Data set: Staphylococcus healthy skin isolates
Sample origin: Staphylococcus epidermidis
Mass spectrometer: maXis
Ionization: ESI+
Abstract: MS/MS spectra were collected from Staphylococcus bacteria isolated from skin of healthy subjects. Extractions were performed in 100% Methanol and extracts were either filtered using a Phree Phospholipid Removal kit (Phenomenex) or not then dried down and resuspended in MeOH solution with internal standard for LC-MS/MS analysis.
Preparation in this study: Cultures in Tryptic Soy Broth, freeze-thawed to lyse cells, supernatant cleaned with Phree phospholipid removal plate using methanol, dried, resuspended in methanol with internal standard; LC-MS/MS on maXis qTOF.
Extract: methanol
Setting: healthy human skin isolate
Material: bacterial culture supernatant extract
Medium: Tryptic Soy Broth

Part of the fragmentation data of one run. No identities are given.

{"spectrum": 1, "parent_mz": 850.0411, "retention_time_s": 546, "mz": [173.9974, 227.9357, 248.9196, 282.2824, 322.9435, 340.9253, 388.9933, 543.9429, 553.0068, 602.0361, 636.9733, 655.9789, 675.9838, 685.4387, 807.9436, 808.0084, 809.0071, 850.0496], "abundance": [12, 10, 10, 8, 8, 20, 8, 12, 12, 11, 8, 14, 48, 15, 24, 100, 22, 40]}

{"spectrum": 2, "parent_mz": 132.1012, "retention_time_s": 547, "mz": [86.0955, 121.9694], "abundance": [64, 100]}

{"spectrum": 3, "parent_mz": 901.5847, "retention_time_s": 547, "mz": [299.2589, 300.2672, 313.2142, 313.2794, 314.2758, 347.0978, 405.1446, 538.4589, 556.5179, 617.3116, 645.3455, 646.3577, 647.3580, 659.3552, 660.3632, 661.3484, 897.5938, 901.5869], "abundance": [8, 6, 2, 3, 4, 3, 5, 2, 2, 2, 19, 7, 2, 6, 4, 2, 3, 100]}

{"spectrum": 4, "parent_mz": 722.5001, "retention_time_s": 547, "mz": [327.0827, 383.1384, 384.1485, 439.2020, 440.1923, 495.2690, 496.2722, 551.2602, 551.3226, 565.5004, 607.3938, 608.3975, 662.8446, 663.4498, 664.3847, 664.4495, 665.4603, 719.4472], "abundance": [21, 22, 18, 44, 21, 70, 17, 8, 43, 9, 40, 16, 10, 100, 16, 32, 17, 8]}

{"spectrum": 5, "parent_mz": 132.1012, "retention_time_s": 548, "mz": [86.0977, 132.1012], "abundance": [19, 100]}

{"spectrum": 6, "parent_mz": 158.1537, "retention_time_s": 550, "mz": [157.8782, 158.0623, 158.1518], "abundance": [21, 10, 100]}

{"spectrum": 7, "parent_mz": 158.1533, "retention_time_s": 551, "mz": [158.0804, 158.1553], "abundance": [16, 100]}

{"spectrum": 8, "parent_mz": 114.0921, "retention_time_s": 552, "mz": [114.0642, 114.0912], "abundance": [10, 100]}

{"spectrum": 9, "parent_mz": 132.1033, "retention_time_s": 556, "mz": [86.0959, 122.5913, 132.1034], "abundance": [52, 6, 100]}

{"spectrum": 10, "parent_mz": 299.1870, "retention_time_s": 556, "mz": [155.0544, 198.0728, 229.1348, 265.1166, 299.1851], "abundance": [3, 17, 16, 11, 100]}

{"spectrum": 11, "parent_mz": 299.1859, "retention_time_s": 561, "mz": [189.1364, 253.1812, 254.1782, 279.1984, 297.1589], "abundance": [60, 100, 56, 63, 15]}

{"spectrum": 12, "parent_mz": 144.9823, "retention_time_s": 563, "mz": [121.9679, 131.9645, 144.9796], "abundance": [48, 31, 100]}

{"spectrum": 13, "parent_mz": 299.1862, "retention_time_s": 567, "mz": [110.0919, 139.0999, 258.1446, 281.2013, 297.0708, 299.1894], "abundance": [18, 15, 15, 14, 15, 100]}

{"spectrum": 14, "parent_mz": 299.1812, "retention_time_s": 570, "mz": [132.1082, 154.0712, 252.2703, 257.2450, 267.9808, 299.1813], "abundance": [14, 6, 26, 19, 30, 100]}

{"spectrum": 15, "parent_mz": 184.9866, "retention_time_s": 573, "mz": [116.9726, 161.9682, 168.9234], "abundance": [96, 100, 78]}

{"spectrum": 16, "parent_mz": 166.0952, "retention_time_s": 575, "mz": [124.0762, 166.0979], "abundance": [18, 100]}

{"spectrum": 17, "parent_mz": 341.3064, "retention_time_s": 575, "mz": [149.1301, 167.1688, 269.1780, 322.3185, 323.1941, 339.2888, 341.3059], "abundance": [21, 28, 14, 26, 18, 22, 100]}

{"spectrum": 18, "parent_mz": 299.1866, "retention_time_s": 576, "mz": [87.0482, 197.0323, 200.0341, 245.2295, 282.0541, 299.1870], "abundance": [24, 18, 16, 16, 21, 100]}

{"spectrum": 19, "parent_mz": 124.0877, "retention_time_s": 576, "mz": [123.0852, 124.0565, 124.0872, 124.4659], "abundance": [10, 1, 100, 2]}

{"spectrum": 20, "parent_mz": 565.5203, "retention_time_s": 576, "mz": [95.0868, 106.9362, 109.0965, 225.2236, 281.2920, 282.2535, 282.3000, 307.2224, 309.3417, 310.2960, 327.3407, 531.5059, 563.3802, 565.5206], "abundance": [11, 6, 6, 7, 6, 5, 6, 9, 8, 11, 8, 7, 11, 100]}

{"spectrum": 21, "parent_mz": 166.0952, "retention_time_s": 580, "mz": [120.0812, 124.0912, 139.1177], "abundance": [100, 25, 15]}

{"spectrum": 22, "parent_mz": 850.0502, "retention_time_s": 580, "mz": [182.9639, 189.9956, 234.9531, 249.9025, 281.0513, 359.0258, 371.0984, 391.9209, 446.1192, 543.9568, 578.0450, 583.9728, 601.5266, 675.9822, 807.9282, 808.0029, 808.4812, 809.0034], "abundance": [13, 11, 11, 11, 12, 11, 14, 12, 14, 11, 11, 10, 12, 34, 18, 100, 10, 33]}

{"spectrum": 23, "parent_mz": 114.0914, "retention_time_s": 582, "mz": [93.9573, 114.0897], "abundance": [10, 100]}

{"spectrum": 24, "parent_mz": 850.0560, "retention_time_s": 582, "mz": [99.0793, 123.0780, 224.0553, 248.9235, 265.0184, 277.9208, 299.0629, 319.9311, 339.9398, 355.0667, 471.9790, 563.9704, 579.5558, 655.9730, 675.8658, 675.9895, 807.9612, 808.0055], "abundance": [11, 11, 11, 21, 10, 9, 15, 10, 13, 16, 18, 10, 10, 13, 10, 14, 57, 100]}

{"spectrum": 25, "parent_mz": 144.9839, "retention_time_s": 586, "mz": [103.9488, 121.9664, 123.9611, 134.9677], "abundance": [20, 100, 26, 28]}

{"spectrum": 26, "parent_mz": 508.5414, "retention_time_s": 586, "mz": [82.9874, 184.2109, 195.1140, 205.1942, 227.2198, 254.2563, 255.2288, 256.2636, 277.2164, 282.2271, 282.2762, 284.2800, 284.3019, 299.2985, 300.3239, 309.3293, 340.3638, 508.5458], "abundance": [5, 5, 5, 4, 6, 14, 4, 13, 4, 7, 8, 4, 3, 6, 4, 4, 5, 100]}

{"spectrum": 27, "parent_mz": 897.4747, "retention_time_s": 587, "mz": [163.1096, 185.0899, 203.1470, 415.1757, 563.2280, 564.2257, 619.2263, 619.2756, 620.2996, 675.3596, 676.3284, 676.3561, 729.2734, 729.3027, 730.2842, 731.2819, 785.3605, 786.3535], "abundance": [28, 13, 23, 26, 100, 35, 20, 60, 12, 59, 21, 20, 45, 40, 25, 27, 14, 25]}

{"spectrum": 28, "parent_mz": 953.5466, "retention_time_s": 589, "mz": [163.1123, 205.1215, 415.1705, 563.2373, 564.2346, 619.2941, 620.2994, 675.2808, 675.3463, 676.3485, 729.2981, 730.2853, 731.4191, 732.4267, 785.3676, 786.3391, 841.4244, 842.4278], "abundance": [43, 18, 28, 100, 57, 55, 39, 16, 51, 21, 62, 27, 42, 24, 35, 27, 25, 17]}

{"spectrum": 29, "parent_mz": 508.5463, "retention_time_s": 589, "mz": [172.1733, 183.2112, 253.2482, 254.2285, 256.2610, 281.3087, 282.2703, 284.2886, 288.1703, 299.3257, 375.2313, 414.3681, 429.9141, 475.4767, 492.5203, 505.3527, 506.8543, 508.5451], "abundance": [3, 2, 4, 3, 8, 3, 2, 9, 3, 3, 2, 1, 1, 1, 2, 1, 1, 100]}

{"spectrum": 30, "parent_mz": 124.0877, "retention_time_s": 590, "mz": [116.9744, 124.0873], "abundance": [2, 100]}

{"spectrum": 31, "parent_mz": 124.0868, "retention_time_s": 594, "mz": [82.9410, 124.0864], "abundance": [2, 100]}

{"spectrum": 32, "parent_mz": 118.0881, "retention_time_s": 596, "mz": [98.9541, 118.0861], "abundance": [11, 100]}
